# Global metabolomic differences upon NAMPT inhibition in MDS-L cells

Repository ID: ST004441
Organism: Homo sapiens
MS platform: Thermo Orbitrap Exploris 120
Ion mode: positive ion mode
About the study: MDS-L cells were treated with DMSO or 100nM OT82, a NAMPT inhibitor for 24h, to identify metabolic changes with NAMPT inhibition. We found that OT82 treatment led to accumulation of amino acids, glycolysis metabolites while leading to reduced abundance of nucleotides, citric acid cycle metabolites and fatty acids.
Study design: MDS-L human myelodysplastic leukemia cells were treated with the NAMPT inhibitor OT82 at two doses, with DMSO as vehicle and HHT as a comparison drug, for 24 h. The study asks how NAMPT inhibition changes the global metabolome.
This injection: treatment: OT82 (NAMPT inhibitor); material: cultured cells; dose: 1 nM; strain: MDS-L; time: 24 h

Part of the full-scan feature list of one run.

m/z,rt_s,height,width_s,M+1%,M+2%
232.917,38,9.0e6,1,-,-
300.905,38,8.3e6,1,-,-
322.887,38,6.8e6,1,-,-
436.880,38,6.8e6,1,-,-
504.867,38,5.9e6,1,-,-
254.899,38,4.8e6,1,-,-
368.892,38,3.9e6,1,-,-
546.869,38,3.1e6,1,-,-
580.863,38,2.7e6,1,-,-
390.874,38,2.2e6,1,-,-
284.889,38,1.0e6,1,-,-
352.876,38,9.8e5,1,-,-
248.891,38,8.6e5,1,-,-
262.907,38,6.5e5,1,-,-
186.912,38,5.1e5,1,-,-
420.885,39,7.7e6,1,-,-
352.898,39,7.2e6,1,-,-
488.873,39,5.1e6,1,-,-
556.860,39,4.4e6,1,-,-
312.858,39,2.4e6,1,-,-
354.895,39,2.2e6,1,-,-
490.869,39,1.6e6,1,-,-
204.226,39,5.3e5,4,-,-
216.923,39,3.5e7,1,2,33
342.869,39,4.0e6,1,-,-
232.897,39,3.3e6,1,-,-
219.083,39,3.0e6,1,-,-
344.866,39,2.6e6,1,-,-
290.876,39,1.8e6,1,-,-
284.910,39,1.8e6,1,-,-
244.871,39,1.5e6,2,-,-
234.894,39,1.4e6,1,-,-
129.139,39,8.6e5,5,-,-
215.223,39,5.5e5,1,-,-
392.796,39,3.8e6,1,-,-
402.824,39,3.2e6,1,-,-
400.827,39,3.0e6,1,-,-
332.840,39,2.9e6,1,-,-
390.799,39,2.7e6,1,-,-
334.837,39,2.6e6,1,-,-
274.881,39,2.6e6,1,-,-
175.119,39,2.5e6,4,8,-
276.878,39,1.7e6,1,-,-
197.101,39,1.3e6,1,-,-
148.935,39,1.3e6,1,-,-
302.829,39,1.2e6,2,-,-
228.037,39,1.1e6,2,-,-
158.165,39,1.1e6,1,-,-
408.790,39,7.0e5,1,-,-
304.826,39,6.8e5,2,-,-
348.835,39,5.7e5,1,-,-
206.894,39,9.8e6,2,-,-
208.891,39,6.4e6,2,-,-
264.853,39,4.3e6,1,-,-
266.850,39,4.0e6,1,-,-
382.767,39,3.5e6,1,-,-
324.808,39,3.4e6,1,-,-
322.811,39,2.9e6,1,-,-
440.726,39,2.7e6,1,-,-
384.764,39,2.4e6,1,-,-
380.770,39,2.3e6,1,-,-
442.723,39,2.1e6,1,-,-
450.754,39,2.0e6,1,-,-
326.805,39,1.7e6,1,-,-
222.868,39,1.4e6,2,-,-
438.728,39,1.2e6,1,-,-
268.847,39,1.2e6,1,-,-
210.888,39,1.1e6,1,-,-
224.865,39,9.2e5,1,-,-
398.741,39,7.8e5,1,-,-
340.782,39,7.2e5,1,-,-
386.761,39,6.9e5,1,-,-
496.687,39,6.1e5,1,-,-
400.738,39,6.1e5,1,-,-
466.749,39,6.0e5,1,-,-
338.785,39,6.0e5,1,-,-
396.744,39,5.9e5,1,-,-
458.697,39,5.4e5,1,-,-
464.752,39,5.1e5,1,-,-
82.945,40,1.2e7,2,-,-
206.055,40,6.9e6,2,6,-
98.919,40,1.6e6,2,-,-
500.681,40,1.6e6,1,-,-
498.684,40,1.5e6,1,-,-
556.643,40,1.1e6,1,-,-
558.640,40,1.1e6,1,-,-
444.720,40,8.9e5,1,-,-
502.678,40,8.8e5,1,-,-
616.599,40,8.0e5,1,-,-
456.700,40,7.3e5,1,-,-
560.637,40,6.3e5,1,-,-
614.602,40,6.2e5,1,-,-
674.557,40,5.6e5,1,-,-
514.659,40,5.4e5,1,-,-
618.596,40,5.3e5,1,-,-
80.948,40,3.4e7,2,-,-
256.821,40,1.2e7,2,-,-
254.824,40,8.9e6,2,-,-
314.779,40,7.1e6,1,-,-
258.818,40,5.9e6,1,-,-
